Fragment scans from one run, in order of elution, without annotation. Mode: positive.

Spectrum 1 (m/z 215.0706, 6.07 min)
#mass/charge;height
56.9685;57
139.0286;52
156.0803;61
184.1131;999
185.1145;93
190.0477;73
196.1097;64
204.0652;61
212.1072;761
213.1107;241

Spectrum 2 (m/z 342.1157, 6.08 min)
#mass/charge;height
184.1127;45
212.1069;96
268.0966;999
269.0997;176
286.1076;77
298.0770;67
314.0872;185
316.0853;181
319.0989;50
328.1035;252
333.1142;74
334.0967;344
335.1012;60
342.1173;214

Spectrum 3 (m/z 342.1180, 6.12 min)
#mass/charge;height
163.0761;41
212.1096;45
268.0975;999
269.1019;129
286.1063;63
298.0760;99
314.0580;44
314.0865;194
316.0862;187
319.0960;42
328.1007;223
333.1146;76
334.0972;312
335.1004;79
342.1219;144

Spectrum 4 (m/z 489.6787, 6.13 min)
#mass/charge;height
268.0975;379
269.1003;61
286.1098;47
314.0869;282
316.0846;82
319.0949;142
328.1021;670
329.1034;77
333.1155;333
334.0989;132
342.1179;999
343.1215;79
388.1071;92
489.6739;60

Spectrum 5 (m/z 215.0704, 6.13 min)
#mass/charge;height
103.0057;133
162.0919;221
184.1125;999
190.0841;243
212.1067;842
213.1139;136

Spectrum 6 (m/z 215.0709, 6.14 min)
#mass/charge;height
139.0298;167
184.1122;836
203.5615;186
212.1076;999

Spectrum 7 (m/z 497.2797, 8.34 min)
#mass/charge;height
441.2181;189
497.2824;999

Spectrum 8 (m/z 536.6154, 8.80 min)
#mass/charge;height
284.3323;34
536.6136;999

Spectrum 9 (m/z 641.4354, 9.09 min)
#mass/charge;height
641.4363;999
641.8336;49

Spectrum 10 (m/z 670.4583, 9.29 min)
#mass/charge;height
575.5057;68
577.5173;42
667.4017;107
670.4573;999

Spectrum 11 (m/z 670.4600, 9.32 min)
#mass/charge;height
667.4052;103
668.4103;57
670.4594;999

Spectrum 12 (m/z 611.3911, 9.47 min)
#mass/charge;height
588.8822;50
611.3876;999

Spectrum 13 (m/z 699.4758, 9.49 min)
#mass/charge;height
599.5117;55
601.5113;51
603.5333;83
699.4766;999

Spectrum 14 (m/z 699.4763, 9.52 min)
#mass/charge;height
601.5352;30
603.5365;84
699.4770;999

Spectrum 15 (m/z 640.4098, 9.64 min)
#mass/charge;height
87.0431;43
391.3070;44
617.4106;73
640.4093;999

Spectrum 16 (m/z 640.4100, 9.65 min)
#mass/charge;height
617.4236;39
617.9012;49
640.4108;999

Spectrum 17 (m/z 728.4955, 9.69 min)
#mass/charge;height
725.5099;41
728.4992;999

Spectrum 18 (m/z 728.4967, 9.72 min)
#mass/charge;height
175.1382;28
728.4977;999

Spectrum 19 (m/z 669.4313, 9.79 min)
#mass/charge;height
573.4890;59
575.4981;53
646.4154;58
666.7158;56
667.4052;196
669.4315;999

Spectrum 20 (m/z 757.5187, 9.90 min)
#mass/charge;height
184.0741;407
755.4543;56
757.5176;999

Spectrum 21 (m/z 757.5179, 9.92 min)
#mass/charge;height
117.0934;16
184.0735;360
185.0786;28
505.3432;15
755.4577;40
757.5197;999

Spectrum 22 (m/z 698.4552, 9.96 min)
#mass/charge;height
475.2908;37
599.5032;59
603.5380;53
675.4393;35
675.9474;80
698.4511;999

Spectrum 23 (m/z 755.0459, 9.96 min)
#mass/charge;height
184.0737;999
389.2553;105
447.2860;129
505.3336;136
563.3719;113

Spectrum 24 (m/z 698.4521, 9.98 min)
#mass/charge;height
599.5070;50
601.5126;33
603.5375;35
604.5279;28
675.4529;78
675.9507;51
676.4459;43
698.4520;999

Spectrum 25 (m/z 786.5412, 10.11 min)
#mass/charge;height
184.0736;999
185.0757;59
786.5403;786

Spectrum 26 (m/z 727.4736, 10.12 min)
#mass/charge;height
704.4766;55
704.9720;46
727.4723;999

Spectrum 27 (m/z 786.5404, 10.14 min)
#mass/charge;height
184.0736;999
185.0742;45
786.5396;967

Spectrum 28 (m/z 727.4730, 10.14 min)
#mass/charge;height
417.2543;22
630.5560;16
704.4694;41
704.9827;30
705.4540;21
725.4991;22
727.4725;999

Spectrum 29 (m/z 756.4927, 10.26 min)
#mass/charge;height
87.0457;33
184.0731;321
756.4940;999

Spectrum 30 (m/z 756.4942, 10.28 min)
#mass/charge;height
184.0755;240
475.2833;17
649.4087;19
733.4962;36
733.9900;36
734.4790;18
756.4935;999

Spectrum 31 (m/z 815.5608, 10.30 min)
#mass/charge;height
184.0740;999
185.0768;54
815.5616;908

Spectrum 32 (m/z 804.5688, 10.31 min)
#mass/charge;height
115.0769;92
117.0918;365
157.1022;114
157.1201;130
175.1339;315
184.0741;999
186.1218;106
215.1456;88
233.1757;116
291.2217;113
313.1963;154
331.2100;101
389.2479;200
447.2907;208
448.2978;105
505.3377;279
506.3442;96
563.3775;328
564.3823;89
619.4004;100
621.4196;183
679.4580;216
737.4959;125
737.5247;128
738.5086;119
795.5465;147
796.5500;91
802.6413;93

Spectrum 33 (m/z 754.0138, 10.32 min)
#mass/charge;height
184.0712;999
579.5332;429
657.5755;360
733.4925;609
733.9821;883

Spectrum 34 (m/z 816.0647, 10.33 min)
#mass/charge;height
184.0739;761
185.0777;57
814.5533;87
816.0630;999

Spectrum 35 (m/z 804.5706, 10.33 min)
#mass/charge;height
99.0808;77
115.0774;148
117.0901;189
157.1045;257
157.1232;148
175.1344;211
184.0739;999
186.1231;171
206.1419;78
233.1757;208
313.1990;128
331.2113;87
387.2408;95
389.2525;359
447.2897;373
505.3353;323
506.3362;101
561.3634;115
563.3732;260
564.3755;93
621.4168;275
622.4158;178
677.4509;98
679.4605;281
680.4624;78
737.5051;254
795.5416;220
802.6453;122

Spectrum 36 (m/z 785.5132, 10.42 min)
#mass/charge;height
184.0741;999
185.0774;41
762.5153;42
785.5126;755

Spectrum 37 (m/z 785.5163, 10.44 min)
#mass/charge;height
184.0732;703
763.0018;41
785.5174;999

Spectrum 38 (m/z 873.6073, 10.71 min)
#mass/charge;height
447.2948;26
505.3393;21
577.5209;22
599.5026;18
873.6038;999

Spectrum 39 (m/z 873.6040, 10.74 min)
#mass/charge;height
117.0890;16
184.0766;13
389.2532;17
447.2887;23
505.3456;13
621.4216;15
679.4563;20
737.5106;19
873.6015;999

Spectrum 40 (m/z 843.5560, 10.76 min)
#mass/charge;height
87.0431;14
157.1210;15
184.0742;72
200.1236;30
417.2504;42
475.2915;30
533.3351;15
591.3733;19
603.5391;12
649.4215;19
707.4540;13
820.5586;24
821.0519;12
821.5628;12
841.5825;14
843.5582;999

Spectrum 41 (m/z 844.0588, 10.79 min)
#mass/charge;height
115.0765;15
184.0762;47
203.1242;21
359.2039;17
417.2483;17
475.2918;25
533.3235;25
591.3658;16
765.4911;20
821.0602;19
823.5389;16
841.0779;13
844.0593;999

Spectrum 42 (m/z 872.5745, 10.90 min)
#mass/charge;height
87.0430;51
200.1204;41
229.1387;25
417.2472;34
533.3416;35
649.4126;34
870.0956;35
872.5786;999

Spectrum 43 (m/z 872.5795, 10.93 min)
#mass/charge;height
87.0453;19
417.2516;17
475.2884;17
533.3293;25
591.3726;18
649.4175;27
650.4306;16
707.4588;13
765.4897;16
823.5352;23
870.1061;17
870.6042;13
872.5779;999

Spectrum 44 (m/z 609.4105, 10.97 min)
#mass/charge;height
282.2832;54
308.2867;85
310.3125;92
447.2770;46
563.5571;57
606.6627;63
607.6619;56
609.4140;999

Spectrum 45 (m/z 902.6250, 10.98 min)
#mass/charge;height
99.0800;16
117.0912;21
175.1334;16
186.1254;20
389.2504;16
447.2911;15
601.5146;15
679.4554;16
737.4896;16
795.5382;23
902.6232;999

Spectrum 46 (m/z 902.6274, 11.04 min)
#mass/charge;height
157.1229;29
186.1205;37
902.6205;999

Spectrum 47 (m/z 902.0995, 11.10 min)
#mass/charge;height
87.0411;13
157.1243;19
177.1185;13
200.1252;25
203.1240;12
417.2433;26
475.2881;14
533.3331;37
591.3765;27
603.5389;18
649.4073;16
707.4557;12
824.5299;15
879.5875;16
881.5975;13
899.6182;17
902.0975;999

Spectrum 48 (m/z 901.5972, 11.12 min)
#mass/charge;height
117.0903;11
157.1226;12
200.1231;15
203.1332;11
215.1648;14
258.1641;13
417.2455;21
475.2804;16
533.3295;31
534.3327;17
591.3859;29
649.4237;19
650.4178;13
707.4640;18
765.4987;23
823.5380;14
881.6006;11
899.1226;12
899.6095;21
901.5972;999

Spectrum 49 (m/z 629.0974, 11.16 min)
#mass/charge;height
438.2879;50
629.0938;999

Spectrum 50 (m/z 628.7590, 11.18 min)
#mass/charge;height
505.3310;35
625.3142;62
628.7601;999

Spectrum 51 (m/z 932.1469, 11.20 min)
#mass/charge;height
157.1041;20
335.1491;19
563.3912;29
599.5081;27
601.5215;47
602.5355;26
603.5356;121
604.5453;33
605.5510;20
679.4622;18
737.4936;19
930.6206;139
932.1487;999

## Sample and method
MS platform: maXis
Preparation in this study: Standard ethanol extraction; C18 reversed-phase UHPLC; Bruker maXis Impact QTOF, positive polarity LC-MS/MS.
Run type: standard
Material: standard mix
Method: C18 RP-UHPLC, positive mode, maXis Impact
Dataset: GFOP - Food - Plate11 grain nut
